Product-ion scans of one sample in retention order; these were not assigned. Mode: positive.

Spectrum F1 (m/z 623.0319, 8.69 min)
289.9410 | 9
331.9527 | 14
351.9596 | 9
393.9691 | 23
413.9753 | 15
415.9702 | 15
455.9864 | 21
475.9920 | 22
477.9875 | 36
540.0052 | 100
541.0103 | 12
558.0155 | 34
620.7061 | 11
623.0323 | 88

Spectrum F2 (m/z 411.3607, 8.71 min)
100.1145 | 5
121.1040 | 5
143.0867 | 5
145.0998 | 7
157.1010 | 14
185.1347 | 5
187.1495 | 5
225.1597 | 5
352.3910 | 45
353.3968 | 16
354.4068 | 7
393.3493 | 7
394.4400 | 100
395.4417 | 23

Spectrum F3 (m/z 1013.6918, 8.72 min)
445.2488 | 29
555.3611 | 29
629.3605 | 30
669.4034 | 32
701.4419 | 33
741.4847 | 60
742.4975 | 31
853.5822 | 40
867.5833 | 32
885.5786 | 36
925.6046 | 84
926.6009 | 51
927.6146 | 29
1013.6918 | 100

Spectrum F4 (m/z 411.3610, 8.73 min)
100.1135 | 6
143.0895 | 6
161.1319 | 4
173.1339 | 8
183.1161 | 4
338.3773 | 4
339.3741 | 3
352.3454 | 4
352.3907 | 48
353.3982 | 13
394.4405 | 100
395.4384 | 18
397.3516 | 4
408.4234 | 4

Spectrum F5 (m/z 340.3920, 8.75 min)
131.1595 | 1
144.1425 | 1
153.0958 | 1
177.1653 | 1
182.0828 | 1
192.1447 | 1
251.1621 | 1
254.2822 | 1
256.2674 | 1
296.3300 | 2
297.3344 | 1
309.1923 | 1
338.3404 | 10
340.3921 | 100

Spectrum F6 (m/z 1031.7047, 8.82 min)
335.2135 | 15
405.2205 | 21
475.2657 | 14
601.3694 | 14
603.3578 | 15
605.3606 | 17
629.3682 | 22
703.4761 | 15
755.4712 | 19
813.4816 | 15
943.6193 | 62
944.6191 | 41
945.6265 | 19
1031.6997 | 100

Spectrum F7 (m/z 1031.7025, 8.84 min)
589.3384 | 41
629.3700 | 35
630.3715 | 18
643.3844 | 21
741.4532 | 40
755.4750 | 33
781.4807 | 22
867.5640 | 18
871.5885 | 23
901.5674 | 29
903.5809 | 24
943.6094 | 40
944.6221 | 26
1031.6990 | 100

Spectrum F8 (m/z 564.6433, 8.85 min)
251.0455 | 2
282.2781 | 1
284.3307 | 1
307.1082 | 6
308.1113 | 1
310.3061 | 1
312.3588 | 1
363.1718 | 12
364.1748 | 4
419.2330 | 4
420.2365 | 1
475.2980 | 1
562.6287 | 2
564.6429 | 100

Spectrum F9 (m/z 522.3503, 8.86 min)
183.1790 | 25
253.0501 | 29
267.2632 | 37
268.2978 | 45
270.3122 | 54
284.3354 | 29
296.3308 | 44
309.1113 | 47
310.1174 | 26
328.3584 | 59
356.3801 | 42
365.1700 | 29
366.1672 | 27
520.5842 | 100

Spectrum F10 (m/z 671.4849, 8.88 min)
209.1152 | 13
247.1299 | 18
335.2191 | 19
337.2737 | 11
391.2419 | 11
418.2668 | 18
431.2760 | 37
432.2786 | 12
487.3392 | 13
542.3942 | 30
583.3959 | 100
584.3989 | 35
653.4747 | 13
671.4879 | 21

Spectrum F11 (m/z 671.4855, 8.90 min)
211.0560 | 16
223.1288 | 17
335.2167 | 28
391.2477 | 21
418.2693 | 24
431.2754 | 42
432.2803 | 19
487.3413 | 19
542.3921 | 45
543.3649 | 74
583.3950 | 100
584.3997 | 39
653.4731 | 16
671.4850 | 31

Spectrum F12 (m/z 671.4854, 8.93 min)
207.0986 | 15
208.1032 | 2
263.1266 | 8
335.1469 | 5
335.2192 | 2
337.2695 | 5
391.2437 | 2
541.3486 | 3
542.3601 | 2
543.3665 | 100
544.3708 | 29
545.3714 | 4
583.3961 | 3
671.4890 | 3

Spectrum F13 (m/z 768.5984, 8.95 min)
236.1499 | 42
456.3682 | 17
474.3743 | 100
475.3784 | 34
476.3864 | 13
496.3529 | 18
512.3552 | 26
528.3794 | 11
680.5146 | 14
734.5912 | 59
735.5997 | 38
750.5874 | 62
751.5916 | 36
752.5973 | 11

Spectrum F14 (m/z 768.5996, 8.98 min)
236.1484 | 64
456.3655 | 15
474.3765 | 100
475.3806 | 29
494.3467 | 9
496.3618 | 9
512.3571 | 29
528.3877 | 10
680.5112 | 17
734.5929 | 57
735.5906 | 21
750.5868 | 56
751.5901 | 35
768.5953 | 9

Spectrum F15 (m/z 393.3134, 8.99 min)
109.1019 | 5
134.0975 | 13
173.0986 | 5
183.1165 | 6
199.1074 | 5
209.1321 | 7
211.1487 | 5
227.1441 | 5
241.1567 | 7
253.1580 | 19
267.1735 | 7
268.1806 | 100
269.1848 | 26
393.3134 | 35

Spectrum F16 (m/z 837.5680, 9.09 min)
219.1730 | 11
317.2080 | 9
361.2534 | 16
363.2646 | 12
429.3289 | 10
510.3405 | 9
511.3534 | 10
565.4147 | 8
567.4146 | 100
568.4174 | 55
771.5754 | 14
772.5792 | 22
804.5652 | 19
805.5632 | 13

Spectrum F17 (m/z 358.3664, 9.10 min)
118.0667 | 2
198.2227 | 3
282.3167 | 54
283.3195 | 8
284.3289 | 100
285.3348 | 21
310.3458 | 2
355.4121 | 8
356.4172 | 13

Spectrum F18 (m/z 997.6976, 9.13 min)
335.2203 | 29
597.3727 | 33
669.3991 | 33
709.4358 | 29
739.4783 | 21
757.4908 | 21
797.5201 | 22
803.5098 | 24
821.5198 | 71
822.5195 | 45
891.5950 | 38
909.6072 | 100
910.6127 | 43
997.7023 | 37

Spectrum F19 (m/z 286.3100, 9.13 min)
124.0950 | 7
142.1619 | 5
143.1583 | 6
156.1712 | 7
184.2084 | 6
198.2223 | 18
216.2306 | 23
226.2479 | 10
240.2698 | 6
254.2829 | 100
255.2891 | 8
284.2926 | 5
284.3224 | 12

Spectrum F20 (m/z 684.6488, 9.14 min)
135.1150 | 7
252.2660 | 6
264.2661 | 45
265.2514 | 14
270.2771 | 9
282.2779 | 100
283.2805 | 27
300.2891 | 36
301.2935 | 7
648.6268 | 15
649.6273 | 7
666.6417 | 23
667.6500 | 15
668.6470 | 7

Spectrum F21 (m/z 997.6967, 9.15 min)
317.2067 | 30
335.2162 | 33
629.3638 | 32
669.3934 | 46
693.3969 | 37
739.4711 | 30
763.4750 | 36
781.4811 | 100
782.4891 | 52
821.5153 | 54
891.5898 | 35
909.6000 | 87
910.6050 | 38
997.6924 | 66

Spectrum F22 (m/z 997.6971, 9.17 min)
445.2539 | 42
557.3436 | 45
629.3723 | 59
669.3937 | 79
739.4744 | 50
757.4871 | 56
763.4754 | 53
781.4883 | 100
782.4936 | 59
851.5657 | 43
869.5755 | 42
909.6089 | 77
910.6096 | 38
997.6923 | 74

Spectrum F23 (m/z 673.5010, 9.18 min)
209.1157 | 24
211.0608 | 19
247.1297 | 19
263.1618 | 20
335.2129 | 19
339.2817 | 20
361.2712 | 16
433.2899 | 44
489.3553 | 26
544.4104 | 31
585.4103 | 100
586.4129 | 35
655.4867 | 26
673.4988 | 27

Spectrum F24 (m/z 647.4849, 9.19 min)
207.0977 | 12
263.1250 | 12
313.2727 | 3
335.1418 | 2
335.2599 | 3
449.3251 | 2
519.3655 | 100
520.3690 | 29
521.3707 | 6
647.4872 | 3

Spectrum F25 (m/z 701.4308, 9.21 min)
95.0859 | 2
97.0997 | 2
98.1106 | 2
121.1016 | 3
143.0827 | 4
201.1303 | 2
263.2432 | 3
281.2430 | 2
317.2242 | 2
423.2748 | 2
444.3104 | 2
631.4637 | 2
699.4885 | 3
701.4273 | 100

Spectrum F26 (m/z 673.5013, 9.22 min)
123.1180 | 4
133.1026 | 4
139.0373 | 5
207.1008 | 21
263.1261 | 16
339.2810 | 6
391.2081 | 4
433.2919 | 5
545.3824 | 100
546.3862 | 32
547.3882 | 7
573.4890 | 4
655.4911 | 4
671.3774 | 9

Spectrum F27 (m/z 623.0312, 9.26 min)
289.9438 | 7
331.9521 | 12
351.9600 | 12
393.9695 | 24
413.9785 | 11
415.9712 | 15
455.9870 | 19
475.9944 | 24
477.9890 | 37
540.0054 | 100
541.0068 | 12
558.0140 | 32
620.7043 | 26
623.0312 | 91

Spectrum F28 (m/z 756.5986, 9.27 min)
247.2440 | 7
259.2407 | 19
260.2470 | 4
276.2677 | 100
277.2701 | 20
282.2794 | 5
294.2817 | 11
300.2871 | 16
366.3376 | 4
378.3393 | 5
396.3411 | 11
558.5184 | 17
559.5229 | 7
576.5323 | 7

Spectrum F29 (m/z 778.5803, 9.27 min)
184.0758 | 5
208.0003 | 2
304.1282 | 2
360.0291 | 2
433.3089 | 3
434.3012 | 2
496.3250 | 2
577.4093 | 3
617.4384 | 2
689.4324 | 2
706.6271 | 3
707.6473 | 3
708.6397 | 2
778.5778 | 100

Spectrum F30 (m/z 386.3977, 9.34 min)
282.3141 | 78
283.3172 | 15
284.3295 | 100
285.3332 | 18
300.3261 | 79
301.3276 | 11
302.3369 | 3
338.3772 | 3
368.3870 | 17
369.3910 | 8
386.3956 | 5

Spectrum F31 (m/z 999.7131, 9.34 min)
181.0500 | 30
335.2181 | 53
433.2534 | 29
501.2799 | 25
505.2788 | 25
627.3854 | 26
645.3949 | 26
781.4849 | 34
823.5454 | 25
824.5336 | 27
893.6034 | 27
911.6200 | 100
912.6260 | 50
999.7156 | 56

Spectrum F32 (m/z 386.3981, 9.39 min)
100.1168 | 3
132.0832 | 3
198.2154 | 3
282.3138 | 89
283.3178 | 11
284.3297 | 77
285.3311 | 14
298.3048 | 3
300.3250 | 100
301.3305 | 12
324.3686 | 4
338.3447 | 2
338.3721 | 3
368.3861 | 23

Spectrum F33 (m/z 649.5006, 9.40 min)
139.0376 | 36
198.0488 | 46
211.0578 | 91
223.1278 | 93
225.0702 | 26
407.2694 | 80
408.2763 | 29
477.3540 | 22
507.3624 | 29
519.3659 | 100
520.3713 | 39
591.3618 | 44
631.4929 | 30
649.5012 | 45

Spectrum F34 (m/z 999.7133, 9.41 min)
445.2544 | 28
557.3370 | 34
589.3402 | 76
601.3612 | 28
629.3672 | 100
630.3671 | 47
723.4453 | 38
741.4575 | 89
742.4648 | 37
783.5125 | 34
871.5879 | 61
911.6230 | 56
912.6370 | 36
999.7173 | 70

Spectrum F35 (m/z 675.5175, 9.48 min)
95.0877 | 6
109.1021 | 9
207.0990 | 16
211.0604 | 7
263.1235 | 13
319.2238 | 5
339.2865 | 20
356.3935 | 7
447.3042 | 7
545.3793 | 100
546.3833 | 36
575.4948 | 10
576.4985 | 8
675.5173 | 6

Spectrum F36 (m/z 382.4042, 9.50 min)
154.1541 | 3
186.1936 | 3
227.2078 | 3
281.3011 | 3
282.3153 | 24
283.3229 | 10
312.3154 | 3
326.3680 | 4
340.3571 | 37
340.3986 | 18
341.3598 | 18
341.3870 | 8
380.4220 | 30
382.4015 | 100

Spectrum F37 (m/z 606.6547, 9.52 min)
95.0864 | 3
267.2684 | 7
268.2682 | 2
270.3102 | 2
296.3256 | 3
310.3022 | 3
323.3233 | 4
324.1981 | 2
352.3515 | 3
352.3935 | 5
495.2596 | 2
590.6664 | 2
604.6743 | 6
606.6547 | 100

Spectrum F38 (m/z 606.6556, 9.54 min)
267.2624 | 5
296.3288 | 4
323.3291 | 7
383.1375 | 6
439.2031 | 21
440.2058 | 5
495.2667 | 22
496.2666 | 5
551.3253 | 8
590.6611 | 7
604.4991 | 3
604.6395 | 6
604.6721 | 6
606.6552 | 100

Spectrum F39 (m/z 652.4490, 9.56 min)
383.1399 | 11
439.2039 | 37
440.2071 | 8
495.2644 | 100
496.2703 | 29
551.3295 | 56
552.3326 | 18
553.3383 | 6
607.3885 | 28
608.3943 | 11
648.7337 | 4
649.7355 | 10
650.6752 | 3
650.7376 | 5

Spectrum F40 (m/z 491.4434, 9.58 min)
123.1093 | 4
203.1085 | 5
226.8898 | 3
246.7934 | 4
334.8269 | 4
336.8089 | 5
408.7891 | 3
423.3708 | 3
436.4830 | 4
489.2986 | 6
489.3504 | 4
489.4242 | 19
491.4435 | 100

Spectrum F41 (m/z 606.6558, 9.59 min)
109.1022 | 2
267.2671 | 5
270.3213 | 3
284.3339 | 2
296.3281 | 5
323.3295 | 5
328.3557 | 6
352.3953 | 7
495.2626 | 3
496.2736 | 3
590.6671 | 4
604.6332 | 4
604.6747 | 9
606.6578 | 100

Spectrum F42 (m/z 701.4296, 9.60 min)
95.0800 | 1
109.0954 | 1
182.0900 | 1
189.1114 | 1
265.2468 | 1
285.0162 | 1
300.0620 | 1
563.5003 | 1
573.3975 | 1
600.5195 | 1
601.5097 | 1
602.5265 | 1
681.4436 | 1
701.4298 | 100

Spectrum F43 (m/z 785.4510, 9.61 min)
107.0896 | 1
143.1127 | 1
161.1330 | 1
184.0728 | 7
208.0052 | 1
263.2338 | 2
277.2134 | 3
287.2714 | 1
305.1701 | 1
427.3702 | 1
631.5159 | 1
659.4691 | 1
783.5816 | 2
785.4520 | 100

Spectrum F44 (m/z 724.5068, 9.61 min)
455.1977 | 14
497.2772 | 4
511.2603 | 60
512.2612 | 24
513.2670 | 4
567.3226 | 100
568.3266 | 40
569.3362 | 7
623.3866 | 98
624.3854 | 30
625.3884 | 8
679.4494 | 66
680.4473 | 35
681.4576 | 6

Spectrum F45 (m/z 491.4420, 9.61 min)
135.1192 | 10
137.0978 | 8
137.1341 | 9
146.0605 | 10
183.0744 | 10
220.1706 | 10
228.0624 | 9
279.1270 | 13
284.3294 | 12
318.7907 | 11
326.8164 | 13
421.3470 | 10
489.4355 | 24
491.4419 | 100

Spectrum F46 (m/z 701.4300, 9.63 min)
95.0857 | 1
133.0687 | 1
159.0730 | 1
160.0598 | 1
199.1396 | 1
244.1443 | 1
262.2201 | 1
319.2374 | 1
382.2701 | 1
439.3347 | 1
600.5231 | 1
604.5270 | 1
699.5417 | 1
701.4298 | 100

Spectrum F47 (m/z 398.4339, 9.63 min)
160.1212 | 5
170.1878 | 5
244.2648 | 27
272.2955 | 19
282.3099 | 11
296.3278 | 5
300.3278 | 8
310.3452 | 100
311.3476 | 19
328.3566 | 16
354.3717 | 12
354.4010 | 7
396.4198 | 45
398.4315 | 8

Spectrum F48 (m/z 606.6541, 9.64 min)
267.2689 | 6
271.3241 | 2
284.3274 | 3
296.3312 | 5
298.3630 | 2
310.3581 | 2
323.3261 | 6
328.3581 | 5
340.3889 | 2
354.3727 | 3
590.6250 | 3
591.6636 | 3
604.6486 | 5
606.6535 | 100

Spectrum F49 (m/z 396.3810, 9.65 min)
129.1490 | 3
244.2649 | 8
245.2660 | 4
254.2775 | 3
272.2894 | 9
282.3127 | 5
296.3253 | 4
310.3448 | 100
311.3491 | 17
328.3581 | 9
336.3578 | 4
354.3748 | 8
355.3743 | 4
394.3974 | 7

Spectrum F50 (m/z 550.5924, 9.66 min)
209.1887 | 4
215.1464 | 7
267.2660 | 34
268.2698 | 4
277.2476 | 4
284.3279 | 15
285.3275 | 4
296.3270 | 21
297.3038 | 4
297.3315 | 7
338.3792 | 5
341.1840 | 4
548.5997 | 6
550.5911 | 100

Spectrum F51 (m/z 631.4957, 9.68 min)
362.1857 | 4
418.2482 | 21
419.2509 | 5
474.3100 | 100
475.3139 | 30
476.3166 | 6
530.3733 | 71
531.3779 | 24
532.3780 | 4
586.4362 | 40
587.4395 | 17
588.4457 | 3

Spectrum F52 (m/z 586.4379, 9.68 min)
306.1229 | 4
324.2043 | 3
342.2149 | 2
362.1869 | 13
418.2495 | 40
419.2538 | 11
474.3106 | 100
475.3145 | 30
476.3155 | 4
530.3724 | 30
531.3784 | 12
586.4342 | 7

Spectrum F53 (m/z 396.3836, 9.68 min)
101.0650 | 6
244.2612 | 19
272.2909 | 14
296.3240 | 5
310.3459 | 100
311.3512 | 21
312.3499 | 6
328.3635 | 11
336.3548 | 12
338.3732 | 8
340.3547 | 5
354.3725 | 20
355.3667 | 8
394.4003 | 65

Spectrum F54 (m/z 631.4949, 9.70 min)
362.1865 | 5
418.2502 | 22
419.2541 | 5
474.3124 | 100
475.3144 | 25
476.3140 | 2
530.3746 | 60
531.3784 | 17
532.3817 | 4
586.4408 | 24
587.4393 | 13
588.4432 | 4

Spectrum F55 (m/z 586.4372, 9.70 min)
282.1622 | 5
286.1563 | 5
306.1219 | 7
362.1849 | 27
418.2491 | 54
419.2490 | 15
474.3123 | 100
475.3184 | 47
476.3168 | 7
530.3770 | 30
531.3743 | 10
558.0119 | 3
584.5923 | 3
586.4378 | 6

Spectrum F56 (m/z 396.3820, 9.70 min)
122.0731 | 5
226.2227 | 5
244.2644 | 21
254.2875 | 5
272.2998 | 6
310.3452 | 100
311.3491 | 24
312.3596 | 8
328.3512 | 18
329.3580 | 6
336.3644 | 8
338.3813 | 6
354.3756 | 28
394.4057 | 33

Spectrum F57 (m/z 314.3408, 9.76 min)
100.1116 | 3
156.1784 | 5
170.1899 | 5
184.2056 | 4
198.2197 | 6
212.2378 | 5
226.2527 | 18
227.2622 | 4
244.2647 | 5
254.2884 | 6
268.2987 | 4
282.3137 | 100
283.3191 | 21
314.3362 | 7

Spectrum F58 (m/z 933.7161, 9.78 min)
317.2053 | 18
335.2173 | 25
485.3615 | 14
635.4536 | 14
653.4772 | 26
680.4966 | 22
804.6259 | 18
845.6270 | 100
846.6312 | 45
847.6350 | 23
915.7097 | 32
916.7253 | 26
917.7279 | 16
933.7097 | 47

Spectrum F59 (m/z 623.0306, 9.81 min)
289.9482 | 13
300.2898 | 13
300.3253 | 17
393.9668 | 29
413.9724 | 21
415.9710 | 20
455.9878 | 15
475.9917 | 23
477.9855 | 45
540.0050 | 100
541.0072 | 14
558.0133 | 37
620.7065 | 54
623.0348 | 82

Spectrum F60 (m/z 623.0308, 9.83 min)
289.9395 | 11
300.2896 | 10
300.3241 | 25
331.9522 | 22
393.9721 | 31
413.9763 | 16
455.9844 | 25
475.9918 | 21
477.9895 | 41
540.0074 | 100
541.0023 | 10
558.0151 | 36
620.7042 | 59
623.0298 | 94

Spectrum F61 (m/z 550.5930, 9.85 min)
266.2879 | 3
267.2672 | 17
268.2594 | 4
280.2992 | 4
284.3369 | 6
295.2909 | 3
296.3276 | 24
297.3299 | 4
300.3274 | 5
511.3919 | 3
534.6010 | 3
535.5903 | 3
548.6236 | 8
550.6009 | 100

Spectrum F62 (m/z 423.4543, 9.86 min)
100.0736 | 42
100.1067 | 41
130.0892 | 46
172.2175 | 43
223.2085 | 47
249.1468 | 40
254.2917 | 42
256.2634 | 49
284.3278 | 44
352.3515 | 100
352.4037 | 50
394.2844 | 62
394.4004 | 45
395.3929 | 42

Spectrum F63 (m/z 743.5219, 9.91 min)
247.1286 | 22
335.2177 | 32
377.3195 | 39
431.2885 | 50
432.2977 | 18
433.3076 | 100
434.3056 | 28
490.3055 | 17
614.4234 | 19
655.4330 | 63
656.4355 | 36
657.4445 | 25
701.4292 | 37
743.5262 | 23

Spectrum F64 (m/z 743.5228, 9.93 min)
247.1245 | 45
317.2054 | 35
335.2169 | 70
377.3168 | 54
431.2917 | 93
432.2980 | 28
433.3098 | 100
490.3026 | 61
503.3157 | 29
504.3080 | 27
614.4315 | 27
655.4348 | 98
656.4331 | 42
743.5267 | 53

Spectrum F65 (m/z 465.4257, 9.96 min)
113.0606 | 2
158.1887 | 2
183.1692 | 2
261.1409 | 2
267.2817 | 2
281.0498 | 2
282.3080 | 3
338.3783 | 11
340.3865 | 5
356.3900 | 4
395.1979 | 2
404.2265 | 2
462.4353 | 2
465.4253 | 100

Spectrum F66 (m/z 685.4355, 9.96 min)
135.1191 | 2
183.1120 | 2
277.1316 | 2
282.2834 | 2
373.2969 | 2
393.3143 | 3
417.3102 | 3
423.2107 | 4
465.4197 | 3
629.3708 | 11
630.3857 | 4
631.3774 | 3
683.4245 | 5
685.4340 | 100

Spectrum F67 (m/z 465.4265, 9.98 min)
181.0907 | 1
184.1765 | 1
256.2952 | 1
297.2406 | 2
312.2942 | 1
338.3773 | 9
339.3839 | 1
340.3877 | 4
356.3878 | 7
405.2843 | 2
413.3761 | 1
462.3558 | 2
463.3171 | 2
465.4260 | 100

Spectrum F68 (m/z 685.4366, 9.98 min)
171.1184 | 4
269.9628 | 3
281.0504 | 3
412.3820 | 4
423.2114 | 9
573.2996 | 5
620.4800 | 3
627.4455 | 4
629.3225 | 4
629.3777 | 12
630.3844 | 7
682.7255 | 3
683.4304 | 6
685.4360 | 100

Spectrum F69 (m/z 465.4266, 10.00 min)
119.0893 | 2
212.2138 | 2
221.1132 | 2
230.2444 | 2
251.1233 | 2
267.2123 | 2
284.3288 | 2
291.1195 | 2
298.3014 | 3
338.3752 | 8
340.3932 | 3
341.3781 | 2
356.3876 | 5
465.4260 | 100

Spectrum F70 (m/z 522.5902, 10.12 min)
183.1765 | 3
267.2632 | 5
269.3068 | 3
270.3130 | 3
272.2896 | 3
284.3289 | 5
285.3318 | 3
296.3308 | 4
310.3469 | 5
328.3560 | 25
356.3857 | 8
506.5716 | 4
520.5871 | 7
522.5931 | 100

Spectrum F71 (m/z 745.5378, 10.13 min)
247.1277 | 6
335.2176 | 15
336.2213 | 4
433.3058 | 100
434.3095 | 24
435.3195 | 10
451.3216 | 5
492.3160 | 5
506.3329 | 4
657.4480 | 45
658.4507 | 20
659.4489 | 5
727.5303 | 5
745.5355 | 9

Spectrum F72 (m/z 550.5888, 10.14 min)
97.1046 | 4
265.2547 | 3
267.2664 | 31
268.2764 | 6
272.2949 | 5
284.3275 | 8
296.3260 | 16
297.3371 | 5
299.3142 | 5
300.3286 | 3
338.3858 | 4
393.2940 | 3
534.5960 | 6
550.5958 | 100

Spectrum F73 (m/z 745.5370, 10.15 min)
247.1292 | 7
335.2176 | 16
336.2216 | 3
433.3059 | 100
434.3110 | 33
435.3171 | 6
492.3198 | 10
493.3245 | 5
505.3257 | 6
657.4468 | 35
658.4510 | 13
659.4556 | 4
727.5261 | 6
745.5352 | 9

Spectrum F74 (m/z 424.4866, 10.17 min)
172.2081 | 4
254.2849 | 2
256.3003 | 3
282.3130 | 2
300.3199 | 3
300.3582 | 2
323.3266 | 3
338.3225 | 2
338.3756 | 17
339.3810 | 3
354.3725 | 4
370.3635 | 2
422.4677 | 2
424.4854 | 100

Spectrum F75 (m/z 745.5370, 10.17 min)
335.2185 | 16
433.3051 | 100
434.3074 | 29
435.3146 | 6
492.3184 | 20
493.3206 | 7
505.3280 | 14
506.3286 | 7
616.4456 | 17
617.4447 | 7
657.4455 | 17
658.4492 | 7
727.5311 | 4
745.5358 | 11

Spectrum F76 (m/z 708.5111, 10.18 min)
439.2007 | 15
440.2064 | 5
495.2656 | 88
496.2687 | 29
497.2694 | 3
551.3275 | 100
552.3339 | 39
553.3306 | 6
607.3904 | 91
608.3928 | 38
609.3991 | 7
663.4543 | 49
664.4566 | 21
665.4588 | 6

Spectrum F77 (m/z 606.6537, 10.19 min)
267.2659 | 9
284.3001 | 9
284.3301 | 6
298.3156 | 4
323.3274 | 3
328.3502 | 8
338.3806 | 4
340.3855 | 4
352.3744 | 5
370.3596 | 3
393.3098 | 3
604.6381 | 4
604.6817 | 4
606.6558 | 100

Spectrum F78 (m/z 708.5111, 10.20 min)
439.2023 | 16
440.2029 | 5
495.2639 | 96
496.2682 | 28
497.2690 | 6
551.3266 | 100
552.3297 | 38
553.3325 | 8
607.3896 | 89
608.3925 | 36
609.3987 | 8
663.4523 | 51
664.4550 | 23
665.4613 | 5

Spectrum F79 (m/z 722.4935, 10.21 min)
439.2013 | 10
440.2026 | 2
495.2649 | 45
496.2676 | 16
551.3272 | 41
552.3292 | 14
553.3339 | 2
607.3903 | 31
608.3931 | 11
609.3979 | 3
663.4525 | 12
664.4562 | 6
685.4340 | 100
686.4391 | 5

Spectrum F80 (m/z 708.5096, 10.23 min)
439.2000 | 18
440.2091 | 4
495.2631 | 82
496.2664 | 24
497.2740 | 6
551.3272 | 100
552.3289 | 33
553.3334 | 5
607.3892 | 57
608.3944 | 31
609.3967 | 4
663.4491 | 35
664.4532 | 14
665.4464 | 3

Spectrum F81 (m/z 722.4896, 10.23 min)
439.2011 | 10
495.2648 | 54
496.2657 | 14
497.2669 | 4
551.3244 | 49
552.3300 | 18
553.3365 | 6
607.3889 | 31
608.3918 | 12
609.3937 | 3
663.4506 | 15
664.4543 | 7
685.4319 | 100
686.4401 | 4

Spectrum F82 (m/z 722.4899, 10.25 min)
439.1998 | 9
495.2636 | 41
496.2680 | 13
497.2657 | 3
551.3257 | 47
552.3295 | 13
553.3293 | 4
607.3892 | 33
608.3948 | 13
609.3955 | 3
663.4481 | 15
664.4538 | 8
685.4324 | 100
686.4378 | 5

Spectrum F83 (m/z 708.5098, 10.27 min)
439.2009 | 20
440.2069 | 5
495.2641 | 100
496.2675 | 27
497.2707 | 5
551.3273 | 94
552.3301 | 31
553.3339 | 6
607.3895 | 77
608.3926 | 29
609.3971 | 6
663.4527 | 47
664.4586 | 20
665.4594 | 5

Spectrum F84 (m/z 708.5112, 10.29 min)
439.2029 | 17
440.2026 | 4
495.2644 | 100
496.2671 | 29
497.2715 | 6
551.3280 | 88
552.3312 | 35
553.3349 | 7
607.3897 | 71
608.3946 | 27
609.3977 | 5
663.4535 | 42
664.4554 | 17
665.4609 | 4

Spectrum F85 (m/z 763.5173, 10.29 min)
97.0758 | 2
100.1144 | 3
101.0726 | 100
102.0741 | 11
102.1295 | 20

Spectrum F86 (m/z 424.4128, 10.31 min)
101.0607 | 7
256.2988 | 8
282.3082 | 4
298.3075 | 5
324.3516 | 4
338.3766 | 100
339.3790 | 20
340.3867 | 4
364.3919 | 4
368.3837 | 3
380.3966 | 4
382.4009 | 18
383.4034 | 4
424.4160 | 4

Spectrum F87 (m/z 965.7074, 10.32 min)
525.3636 | 24
685.4644 | 46
707.4858 | 17
708.4840 | 18
725.4960 | 29
749.4969 | 74
750.4915 | 47
819.5714 | 33
820.5860 | 21
837.5844 | 100
838.5833 | 56
877.6135 | 41
878.6235 | 30
965.7086 | 26

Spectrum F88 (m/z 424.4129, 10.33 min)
100.0768 | 5
254.2816 | 4
256.3032 | 6
284.3342 | 3
298.3119 | 11
299.3113 | 4
338.3767 | 100
339.3755 | 23
364.3886 | 5
368.3883 | 10
382.4042 | 36
383.4063 | 9
422.4705 | 3
424.4100 | 5

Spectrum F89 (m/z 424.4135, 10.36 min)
101.0617 | 3
228.2737 | 3
256.3039 | 5
282.3185 | 3
284.3296 | 6
298.3028 | 4
338.3764 | 100
339.3831 | 26
364.3974 | 3
380.3801 | 2
381.3936 | 2
382.4024 | 31
383.4119 | 6
422.4591 | 3

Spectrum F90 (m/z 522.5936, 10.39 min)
95.0840 | 4
239.2334 | 4
240.2700 | 4
268.3003 | 7
270.3169 | 7
282.3159 | 3
284.3311 | 4
328.3561 | 8
352.3555 | 12
353.3609 | 4
370.3714 | 4
371.3716 | 4
520.5834 | 10
522.5945 | 100

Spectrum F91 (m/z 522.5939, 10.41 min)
239.2361 | 5
268.2989 | 4
270.3131 | 9
271.3144 | 4
282.3138 | 5
284.3248 | 3
296.3207 | 4
328.3585 | 8
352.3560 | 8
356.3892 | 4
370.3633 | 5
370.4054 | 3
520.5857 | 9
522.5922 | 100

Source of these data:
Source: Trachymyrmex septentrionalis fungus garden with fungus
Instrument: maXis
Material: fungus garden
Strain: JKS1884
Extract: dichloromethane-methanol 2:1
Method: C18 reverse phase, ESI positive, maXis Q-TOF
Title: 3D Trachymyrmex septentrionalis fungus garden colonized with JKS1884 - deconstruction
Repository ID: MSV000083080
